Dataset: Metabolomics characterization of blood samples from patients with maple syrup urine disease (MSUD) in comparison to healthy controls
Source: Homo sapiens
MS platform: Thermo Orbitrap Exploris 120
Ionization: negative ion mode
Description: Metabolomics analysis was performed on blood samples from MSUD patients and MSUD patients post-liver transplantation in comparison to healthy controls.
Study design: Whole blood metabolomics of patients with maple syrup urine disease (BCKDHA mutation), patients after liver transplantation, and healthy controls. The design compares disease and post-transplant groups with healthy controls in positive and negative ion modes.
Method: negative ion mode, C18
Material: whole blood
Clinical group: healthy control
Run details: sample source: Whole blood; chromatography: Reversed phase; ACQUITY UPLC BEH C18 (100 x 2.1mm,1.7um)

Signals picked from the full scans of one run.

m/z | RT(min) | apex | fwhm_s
277.1661 | 2.23 | 7.1e4 | 3
888.5602 | 2.23 | 6.1e4 | 6
836.4255 | 2.23 | 5.7e4 | 3
424.2471 | 2.24 | 2.3e5 | 2
403.1949 | 2.24 | 2.1e5 | 4
677.1925 | 2.24 | 7.5e4 | 3
433.2363 | 2.24 | 6.1e4 | 3
117.0203 | 2.24 | 5.1e4 | 7
809.5170 | 2.24 | 3.6e5 | 15
588.3309 | 2.24 | 3.4e5 | 2
403.2684 | 2.24 | 1.2e5 | 5
407.2417 | 2.24 | 9.8e4 | 2
367.2160 | 2.24 | 8.9e4 | 2
600.5040 | 2.24 | 8.4e4 | 15
66.9276 | 2.24 | 5.9e4 | 2
384.2419 | 2.24 | 5.6e4 | 1
84.8004 | 2.24 | 5.3e4 | 3
452.2783 | 2.25 | 5.0e5 | 3
424.1775 | 2.25 | 1.9e5 | 4
367.2312 | 2.25 | 1.3e5 | 6
582.2816 | 2.25 | 1.1e5 | 5
528.2734 | 2.25 | 1.0e5 | 2
597.5295 | 2.25 | 9.0e4 | 19
361.1871 | 2.25 | 8.5e4 | 4
439.1255 | 2.25 | 7.9e4 | 6
309.2437 | 2.25 | 7.6e4 | 4
453.3588 | 2.25 | 6.6e4 | 5
671.4748 | 2.25 | 6.3e4 | 2
428.3381 | 2.25 | 6.0e4 | 4
204.0855 | 2.25 | 5.9e4 | 8
468.3330 | 2.25 | 5.2e4 | 2
519.3479 | 2.25 | 5.1e4 | 1
239.0597 | 2.25 | 6.1e5 | 4
552.3309 | 2.25 | 5.6e5 | 4
279.2330 | 2.25 | 4.4e5 | 4
213.1860 | 2.25 | 3.0e5 | 4
223.0283 | 2.25 | 3.0e5 | 3
482.3488 | 2.25 | 2.2e5 | 3
119.0329 | 2.25 | 1.8e5 | 31
315.2350 | 2.25 | 1.7e5 | 3
421.2030 | 2.25 | 1.6e5 | 4
251.2017 | 2.25 | 1.5e5 | 4
538.3150 | 2.25 | 1.4e5 | 4
240.0592 | 2.25 | 9.2e4 | 3
443.3168 | 2.25 | 8.5e4 | 5
376.2560 | 2.25 | 7.8e4 | 1
628.3622 | 2.25 | 7.5e4 | 4
185.1183 | 2.25 | 6.3e4 | 12
600.2036 | 2.25 | 6.1e4 | 2
451.3432 | 2.25 | 5.7e4 | 4
299.2017 | 2.26 | 2.8e5 | 2
241.0565 | 2.26 | 6.2e4 | 4
71.0138 | 2.26 | 5.8e4 | 6
311.9816 | 2.26 | 5.2e4 | 5
313.2750 | 2.26 | 5.0e4 | 8
473.2827 | 2.26 | 3.9e5 | 2
187.0976 | 2.26 | 2.9e5 | 5
564.3446 | 2.26 | 2.6e5 | 2
599.5007 | 2.26 | 2.3e5 | 14
377.2524 | 2.26 | 1.0e5 | 4
485.3850 | 2.26 | 9.6e4 | 3
199.1340 | 2.26 | 9.3e4 | 6
825.5483 | 2.26 | 7.7e4 | 11
359.2418 | 2.26 | 7.0e4 | 2
468.2733 | 2.26 | 6.4e4 | 2
307.1950 | 2.27 | 2.0e5 | 2
478.2941 | 2.27 | 1.9e5 | 2
489.3587 | 2.27 | 1.3e5 | 7
393.2939 | 2.27 | 8.1e4 | 22
582.5103 | 2.27 | 7.2e4 | 10
451.2660 | 2.27 | 7.1e4 | 4
660.3497 | 2.27 | 1.5e5 | 3
570.3414 | 2.27 | 1.1e5 | 3
961.4826 | 2.27 | 7.8e4 | 2
554.3019 | 2.27 | 7.1e4 | 1
337.2056 | 2.28 | 2.9e5 | 3
855.5951 | 2.28 | 1.9e5 | 14
378.2767 | 2.28 | 1.9e5 | 24
465.3586 | 2.28 | 1.7e5 | 13
85.2496 | 2.28 | 8.4e4 | 4
673.4814 | 2.28 | 6.9e4 | 19
784.4769 | 2.28 | 6.6e4 | 6
492.3622 | 2.28 | 5.9e4 | 5
528.3001 | 2.28 | 5.5e4 | 3
429.2857 | 2.28 | 5.4e4 | 1
379.2524 | 2.28 | 5.9e5 | 2
77.2573 | 2.28 | 4.3e5 | 3
267.2330 | 2.28 | 4.0e5 | 3
581.3210 | 2.28 | 1.8e5 | 3
765.2478 | 2.28 | 1.6e5 | 3
77.3687 | 2.28 | 1.4e5 | 3
369.3011 | 2.28 | 1.2e5 | 5
77.5878 | 2.28 | 1.2e5 | 3
393.2853 | 2.28 | 1.2e5 | 27
504.3096 | 2.28 | 1.0e5 | 3
75.7000 | 2.28 | 1.0e5 | 3
646.3341 | 2.28 | 8.3e4 | 3
293.2123 | 2.28 | 6.9e4 | 4
725.3230 | 2.28 | 6.9e4 | 2
211.1340 | 2.28 | 5.7e4 | 5
